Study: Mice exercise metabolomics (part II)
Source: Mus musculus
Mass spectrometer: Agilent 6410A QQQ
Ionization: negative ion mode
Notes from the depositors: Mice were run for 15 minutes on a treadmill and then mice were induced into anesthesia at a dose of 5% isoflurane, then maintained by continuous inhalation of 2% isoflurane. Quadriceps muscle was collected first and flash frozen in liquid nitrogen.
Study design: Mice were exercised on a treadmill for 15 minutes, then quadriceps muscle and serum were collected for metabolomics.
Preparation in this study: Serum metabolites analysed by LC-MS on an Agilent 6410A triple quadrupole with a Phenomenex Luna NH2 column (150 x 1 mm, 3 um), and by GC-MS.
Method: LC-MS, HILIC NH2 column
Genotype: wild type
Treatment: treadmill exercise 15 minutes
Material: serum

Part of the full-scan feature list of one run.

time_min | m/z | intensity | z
17.40 | 370.836 | 2.2e3 | -
17.40 | 292.925 | 1.5e3 | -
17.40 | 490.773 | 1.2e3 | -
17.40 | 626.701 | 1.2e3 | -
17.40 | 212.905 | 1.1e3 | -
17.40 | 354.841 | 1.0e3 | -
17.42 | 412.882 | 2.5e3 | -
17.42 | 686.717 | 2.5e3 | -
17.42 | 572.762 | 1.2e3 | -
17.43 | 566.788 | 2.8e3 | -
17.43 | 592.741 | 8.6e2 | -
17.45 | 430.856 | 1.9e3 | -
17.45 | 722.703 | 1.5e3 | -
17.45 | 306.833 | 1.2e3 | -
17.45 | 178.885 | 9.9e2 | -
17.45 | 806.668 | 8.0e2 | -
17.47 | 588.739 | 3.5e3 | -
17.47 | 836.653 | 1.7e3 | -
17.47 | 604.744 | 1.7e3 | -
17.47 | 724.674 | 1.6e3 | -
17.47 | 506.768 | 1.4e3 | -
17.47 | 490.764 | 1.4e3 | -
17.47 | 212.903 | 1.1e3 | -
17.47 | 376.838 | 8.0e2 | -
17.48 | 312.876 | 2.9e3 | -
17.48 | 292.922 | 2.1e3 | -
17.48 | 177.055 | 1.4e3 | -
17.48 | 708.695 | 1.0e3 | -
17.48 | 233.040 | 9.5e2 | -
17.50 | 662.763 | 1.3e3 | -
17.50 | 178.939 | 8.2e2 | -
17.52 | 175.950 | 1.3e3 | -
17.52 | 798.695 | 9.9e2 | -
17.52 | 474.807 | 9.5e2 | -
17.53 | 394.846 | 2.2e3 | -
17.53 | 374.845 | 1.8e3 | -
17.55 | 296.873 | 3.5e3 | -
17.55 | 196.948 | 1.3e3 | -
17.55 | 454.821 | 1.3e3 | -
17.55 | 178.888 | 9.7e2 | -
17.57 | 372.840 | 2.9e3 | -
17.57 | 512.813 | 1.5e3 | -
17.57 | 454.814 | 1.5e3 | -
17.57 | 316.877 | 1.4e3 | -
17.58 | 372.835 | 3.0e3 | -
17.60 | 336.888 | 1.2e3 | -
17.60 | 212.904 | 8.4e2 | -
17.63 | 982.998 | 1.4e3 | -
17.63 | 356.850 | 1.1e3 | -
17.63 | 237.905 | 1.1e3 | -
17.63 | 604.070 | 9.8e2 | -
17.65 | 305.065 | 4.0e3 | 2
17.65 | 747.077 | 2.4e3 | 1
17.67 | 252.926 | 3.4e3 | -
17.67 | 460.028 | 2.8e3 | -
17.67 | 633.126 | 1.9e3 | -
17.67 | 294.886 | 1.4e3 | -
17.67 | 171.141 | 1.1e3 | -
17.67 | 883.010 | 9.3e2 | -
17.68 | 440.026 | 2.3e3 | -
17.68 | 482.012 | 1.4e3 | -
17.68 | 633.916 | 1.0e3 | -
17.68 | 687.058 | 1.0e3 | -
17.68 | 785.031 | 9.1e2 | 1
17.70 | 435.986 | 2.5e3 | -
17.70 | 384.034 | 1.6e3 | -
17.70 | 195.908 | 1.2e3 | -
17.70 | 725.109 | 1.1e3 | -
17.70 | 135.897 | 1.1e3 | -
17.70 | 133.014 | 1.0e3 | -
17.70 | 420.011 | 8.2e2 | -
17.72 | 272.879 | 3.1e3 | -
17.72 | 116.930 | 1.3e3 | -
17.72 | 437.977 | 1.2e3 | -
17.73 | 601.325 | 1.9e3 | 1
17.73 | 587.307 | 1.7e3 | 1
17.73 | 573.291 | 9.2e2 | -
17.75 | 209.936 | 1.2e3 | -
17.75 | 143.110 | 1.1e3 | -
17.77 | 210.933 | 3.4e3 | -
17.77 | 288.912 | 2.6e3 | -
17.77 | 195.812 | 1.4e3 | -
17.77 | 172.835 | 1.2e3 | -
17.77 | 160.844 | 1.1e3 | -
17.78 | 134.867 | 2.5e3 | -
17.78 | 132.870 | 2.3e3 | -
17.78 | 234.922 | 2.2e3 | -
17.78 | 170.904 | 2.1e3 | -
17.78 | 170.836 | 1.6e3 | -
17.78 | 258.925 | 1.3e3 | -
17.78 | 250.982 | 1.3e3 | -
17.78 | 172.832 | 1.2e3 | -
17.78 | 214.914 | 1.1e3 | -
17.78 | 168.838 | 1.0e3 | -
17.78 | 364.890 | 9.8e2 | -
17.78 | 268.901 | 8.4e2 | -
17.80 | 249.039 | 3.3e3 | 1
17.80 | 287.912 | 1.1e3 | -
17.82 | 487.284 | 1.2e3 | 1
17.82 | 162.839 | 1.2e3 | -
17.82 | 236.867 | 9.1e2 | -
17.82 | 503.274 | 8.6e2 | -
17.82 | 196.916 | 8.3e2 | -
17.83 | 154.946 | 3.8e3 | 1
17.83 | 207.070 | 3.7e3 | -
17.83 | 248.974 | 2.3e3 | -
17.83 | 197.809 | 1.7e3 | -
17.83 | 274.055 | 1.5e3 | -
17.83 | 339.036 | 1.4e3 | -
17.83 | 138.942 | 1.0e3 | -
17.83 | 115.077 | 8.6e2 | -
17.83 | 286.839 | 8.5e2 | -
17.83 | 263.050 | 8.3e2 | -
17.85 | 325.022 | 2.5e3 | 1
17.85 | 345.093 | 9.6e2 | -
17.85 | 285.103 | 8.6e2 | -
17.88 | 132.939 | 1.7e3 | -
17.88 | 775.359 | 1.5e3 | 2
17.88 | 156.991 | 9.1e2 | -
17.90 | 540.934 | 9.3e2 | -
17.92 | 261.071 | 1.9e3 | -
17.92 | 194.907 | 1.3e3 | -
17.92 | 556.903 | 1.1e3 | -
17.92 | 141.018 | 8.6e2 | -
17.92 | 173.960 | 8.2e2 | -
17.93 | 466.999 | 3.3e3 | -
17.93 | 520.930 | 2.4e3 | 1
17.93 | 275.093 | 1.9e3 | -
17.93 | 176.047 | 1.3e3 | -
17.93 | 304.068 | 9.8e2 | -
17.93 | 258.924 | 8.1e2 | -
17.95 | 460.927 | 3.5e3 | -
17.95 | 906.928 | 1.4e3 | -
17.97 | 967.002 | 1.7e3 | -
17.97 | 462.957 | 8.3e2 | -
17.98 | 503.998 | 3.1e3 | -
18.00 | 442.956 | 3.6e3 | 1
18.00 | 868.975 | 3.5e3 | 1
18.00 | 408.008 | 2.0e3 | -
18.00 | 853.001 | 1.7e3 | 1
18.00 | 562.960 | 1.4e3 | -
18.00 | 505.989 | 1.1e3 | -
18.00 | 406.001 | 9.3e2 | -
18.02 | 484.977 | 1.4e3 | 1
18.02 | 846.927 | 1.4e3 | 1
18.02 | 815.042 | 1.4e3 | -
18.02 | 890.956 | 8.8e2 | 1
18.03 | 496.894 | 1.3e3 | -
18.03 | 1179.044 | 1.0e3 | -
18.05 | 828.957 | 1.3e3 | -
18.05 | 268.080 | 1.0e3 | -
18.05 | 793.998 | 9.0e2 | -
18.07 | 150.983 | 2.3e3 | -
18.07 | 844.931 | 1.8e3 | 1
18.07 | 541.101 | 1.6e3 | 1
18.08 | 772.999 | 2.4e3 | -
18.08 | 421.976 | 2.0e3 | -
18.08 | 967.009 | 1.9e3 | -
18.08 | 926.043 | 1.6e3 | 2
18.08 | 918.555 | 9.8e2 | -
18.08 | 581.970 | 8.6e2 | -
18.10 | 1157.000 | 3.2e3 | 1
18.12 | 792.996 | 2.7e3 | -
18.12 | 757.043 | 1.6e3 | -
18.12 | 559.068 | 1.5e3 | 1
18.12 | 423.968 | 1.3e3 | -
18.12 | 564.955 | 1.1e3 | -
18.12 | 1125.053 | 1.0e3 | 1
18.12 | 1130.067 | 9.5e2 | 2
18.13 | 1141.031 | 2.6e3 | 1
18.13 | 791.001 | 1.9e3 | -
18.13 | 1122.052 | 1.7e3 | 1
18.13 | 899.078 | 1.7e3 | 2
18.13 | 447.018 | 1.7e3 | -
18.13 | 1100.568 | 1.5e3 | 2
18.13 | 409.004 | 9.0e2 | -
18.15 | 446.968 | 2.2e3 | 1
18.15 | 719.057 | 2.0e3 | -
18.15 | 577.060 | 1.9e3 | -
18.15 | 360.106 | 1.9e3 | -
18.15 | 696.406 | 1.4e3 | -
18.17 | 1081.587 | 3.9e3 | 1
18.17 | 1073.101 | 2.3e3 | 2
18.17 | 192.991 | 2.0e3 | -
18.17 | 737.045 | 2.0e3 | 1
18.17 | 451.016 | 1.5e3 | -
18.17 | 797.010 | 1.4e3 | 1
18.17 | 1087.096 | 1.2e3 | 1
18.17 | 229.015 | 1.2e3 | -
18.17 | 1111.066 | 8.6e2 | -
18.18 | 173.017 | 2.6e3 | -
18.18 | 150.981 | 2.4e3 | -
18.18 | 708.152 | 2.2e3 | 1
18.18 | 138.982 | 1.8e3 | -
18.18 | 1100.067 | 1.8e3 | -
18.18 | 918.053 | 1.1e3 | 1
18.18 | 699.089 | 8.9e2 | -
18.20 | 907.067 | 3.5e3 | 2
18.20 | 1054.119 | 1.1e3 | 2
18.20 | 457.109 | 9.2e2 | -
18.22 | 693.088 | 3.0e3 | 1
18.22 | 703.073 | 1.6e3 | -
18.22 | 128.037 | 1.4e3 | -
18.22 | 1092.075 | 1.2e3 | 2
18.23 | 982.997 | 1.9e3 | -
18.23 | 711.098 | 1.7e3 | 1
18.23 | 401.063 | 1.6e3 | -
18.25 | 146.049 | 1.7e3 | -
18.25 | 467.001 | 1.7e3 | -
18.25 | 654.125 | 1.4e3 | -
18.25 | 766.160 | 1.4e3 | 1
18.27 | 298.074 | 1.6e3 | -
18.27 | 336.020 | 1.2e3 | -
18.28 | 194.908 | 1.5e3 | -
18.28 | 462.965 | 9.4e2 | -
18.32 | 189.042 | 9.7e2 | -
18.35 | 196.908 | 9.6e2 | -
18.35 | 341.040 | 8.6e2 | -
18.37 | 174.952 | 2.4e3 | -
18.37 | 234.919 | 1.7e3 | -
18.37 | 199.806 | 8.7e2 | -
18.37 | 162.839 | 8.6e2 | -
18.38 | 249.037 | 2.9e3 | -
18.38 | 197.808 | 1.4e3 | -
18.38 | 261.058 | 1.4e3 | -
18.38 | 173.958 | 1.1e3 | -
18.38 | 806.989 | 8.3e2 | -
18.40 | 325.021 | 2.1e3 | -
18.40 | 339.034 | 1.6e3 | -
18.40 | 250.983 | 1.3e3 | -
18.40 | 170.905 | 9.9e2 | -
18.40 | 255.824 | 8.9e2 | -
18.43 | 306.080 | 2.7e3 | -
18.43 | 132.939 | 1.8e3 | -
18.43 | 209.937 | 1.2e3 | -
18.43 | 256.237 | 8.8e2 | -
18.47 | 288.911 | 3.2e3 | 1
18.47 | 662.156 | 8.2e2 | -
18.48 | 157.017 | 2.1e3 | -
18.48 | 197.811 | 2.0e3 | -
18.48 | 274.052 | 1.5e3 | -
18.48 | 134.896 | 1.3e3 | -
18.48 | 257.822 | 1.3e3 | -
18.48 | 310.904 | 1.0e3 | -
18.50 | 233.927 | 2.2e3 | -
18.50 | 364.891 | 1.3e3 | -
18.50 | 203.060 | 1.3e3 | -
18.50 | 345.091 | 1.2e3 | -
18.50 | 292.895 | 1.1e3 | -
18.52 | 288.914 | 3.2e3 | -
18.52 | 345.095 | 1.2e3 | -
18.52 | 268.906 | 1.1e3 | -
18.52 | 327.020 | 9.0e2 | -
18.52 | 115.079 | 8.5e2 | -
18.53 | 214.916 | 1.4e3 | -
18.53 | 162.843 | 1.1e3 | -
18.53 | 199.807 | 9.8e2 | -
18.53 | 121.032 | 8.7e2 | -
18.55 | 234.924 | 2.0e3 | -
18.55 | 195.812 | 1.9e3 | -
18.55 | 157.126 | 1.6e3 | -
18.55 | 287.914 | 1.4e3 | -
18.55 | 114.928 | 8.6e2 | -
18.58 | 742.071 | 1.0e3 | -
18.58 | 170.903 | 9.8e2 | -
18.58 | 208.074 | 8.8e2 | -
18.60 | 285.102 | 9.5e2 | -
18.62 | 205.039 | 1.7e3 | -
18.65 | 372.974 | 2.7e3 | -
18.65 | 579.027 | 1.5e3 | 1
18.65 | 433.297 | 1.1e3 | -
18.65 | 179.031 | 1.0e3 | -
18.67 | 301.016 | 3.6e3 | -
18.67 | 87.012 | 2.2e3 | -
18.67 | 147.033 | 2.0e3 | -
18.68 | 425.094 | 3.0e3 | 1
18.68 | 372.970 | 2.8e3 | 1
18.68 | 147.031 | 2.0e3 | -
18.68 | 196.039 | 1.7e3 | -
18.68 | 134.039 | 1.2e3 | -
18.68 | 154.998 | 1.1e3 | -
18.68 | 300.019 | 1.1e3 | -
18.70 | 248.975 | 2.5e3 | -
18.70 | 410.084 | 1.2e3 | -
18.70 | 424.095 | 1.0e3 | -
18.72 | 417.098 | 1.5e3 | -
18.73 | 255.234 | 3.6e3 | -
18.73 | 138.943 | 1.1e3 | -
18.73 | 184.987 | 9.7e2 | -
18.77 | 160.845 | 1.4e3 | -
18.77 | 285.098 | 9.3e2 | -
18.77 | 349.051 | 8.7e2 | -
18.80 | 345.094 | 9.8e2 | -
18.82 | 85.032 | 2.3e3 | -
18.82 | 176.048 | 1.2e3 | -
18.83 | 173.962 | 1.2e3 | -
18.85 | 195.811 | 1.5e3 | -
18.87 | 287.913 | 1.3e3 | -
18.87 | 199.808 | 1.1e3 | -
18.87 | 60.995 | 8.3e2 | -
18.88 | 294.995 | 3.3e3 | -
18.88 | 250.979 | 1.1e3 | -
18.88 | 470.256 | 9.8e2 | 1
18.90 | 366.890 | 8.5e2 | -
18.92 | 345.090 | 1.1e3 | -
18.92 | 214.918 | 9.5e2 | -
18.92 | 248.046 | 9.4e2 | -
18.93 | 59.017 | 1.2e3 | -
18.93 | 327.018 | 1.1e3 | -
18.95 | 174.957 | 2.0e3 | -
18.95 | 168.994 | 1.3e3 | -
18.95 | 489.279 | 1.2e3 | -
18.95 | 312.910 | 1.1e3 | -
18.95 | 503.277 | 1.0e3 | -
18.95 | 1040.038 | 9.0e2 | -
18.95 | 293.998 | 8.1e2 | -
18.97 | 306.082 | 2.1e3 | -
18.97 | 250.986 | 1.5e3 | -
18.97 | 261.061 | 1.1e3 | -
18.97 | 196.910 | 9.4e2 | -
18.98 | 325.022 | 2.0e3 | -
18.98 | 162.841 | 1.6e3 | -
18.98 | 173.960 | 1.4e3 | -
18.98 | 274.054 | 1.3e3 | -
19.00 | 233.929 | 2.4e3 | -
19.00 | 487.286 | 2.2e3 | -
19.00 | 136.941 | 1.5e3 | -
19.00 | 157.129 | 1.2e3 | -
19.00 | 635.359 | 8.2e2 | -
19.02 | 157.126 | 1.4e3 | -
19.02 | 263.055 | 8.8e2 | -
19.05 | 255.236 | 3.8e3 | -
19.05 | 195.815 | 2.0e3 | -
19.05 | 310.908 | 1.2e3 | -
19.05 | 331.110 | 8.1e2 | -
19.07 | 268.903 | 1.3e3 | -
19.07 | 214.916 | 1.2e3 | -
19.07 | 194.911 | 1.1e3 | -
19.07 | 116.964 | 9.6e2 | -
19.08 | 257.823 | 1.2e3 | -
19.08 | 327.021 | 1.1e3 | -
19.08 | 330.925 | 8.9e2 | -
19.10 | 234.924 | 2.5e3 | -
19.10 | 233.925 | 2.4e3 | -
19.10 | 364.890 | 1.8e3 | -
19.12 | 956.975 | 3.7e3 | -
19.12 | 312.907 | 1.4e3 | -
19.12 | 209.935 | 1.4e3 | -
19.13 | 283.266 | 1.7e3 | -
19.13 | 336.900 | 1.7e3 | -
19.13 | 255.824 | 1.4e3 | -
19.22 | 78.964 | 9.5e2 | -
19.22 | 192.034 | 9.0e2 | -
19.23 | 249.046 | 2.8e3 | -
19.23 | 174.963 | 2.2e3 | -
19.28 | 174.954 | 2.0e3 | -
19.28 | 261.059 | 1.2e3 | -
19.28 | 403.000 | 1.1e3 | -
19.32 | 209.942 | 1.3e3 | -
19.33 | 487.285 | 1.9e3 | -
19.33 | 294.995 | 1.6e3 | -
19.33 | 248.043 | 8.6e2 | -
19.33 | 156.947 | 8.3e2 | -
19.38 | 250.987 | 1.2e3 | -
19.38 | 958.972 | 1.1e3 | -
19.40 | 274.054 | 1.1e3 | -
19.40 | 138.944 | 8.9e2 | -
19.42 | 255.235 | 3.4e3 | -
19.42 | 501.948 | 1.5e3 | -
19.42 | 539.908 | 8.2e2 | -
19.43 | 346.059 | 2.2e3 | -
19.43 | 499.956 | 2.0e3 | -
19.43 | 537.913 | 1.6e3 | -
19.43 | 132.938 | 1.1e3 | -
19.43 | 289.910 | 8.0e2 | -
19.45 | 306.079 | 2.5e3 | -
19.45 | 504.001 | 1.9e3 | -
19.45 | 197.040 | 1.7e3 | -
19.45 | 483.981 | 1.2e3 | -
19.45 | 521.938 | 1.2e3 | -
19.45 | 485.970 | 1.0e3 | -
19.45 | 408.015 | 9.9e2 | -
19.45 | 158.928 | 9.6e2 | -
19.45 | 134.899 | 8.9e2 | -
19.45 | 115.076 | 8.3e2 | -
19.47 | 558.066 | 2.3e3 | -
19.47 | 853.049 | 1.1e3 | -
19.48 | 196.906 | 1.0e3 | -
19.52 | 339.037 | 1.4e3 | -
19.53 | 197.044 | 1.2e3 | -
19.55 | 248.978 | 2.0e3 | -
19.55 | 287.916 | 1.8e3 | -
19.57 | 635.357 | 8.3e2 | -
19.58 | 418.111 | 2.2e3 | 1
19.58 | 433.297 | 1.1e3 | -
19.60 | 274.056 | 1.3e3 | -
19.60 | 194.908 | 1.2e3 | -
19.63 | 234.926 | 2.6e3 | -
19.63 | 136.939 | 2.0e3 | -
19.63 | 257.929 | 1.0e3 | -
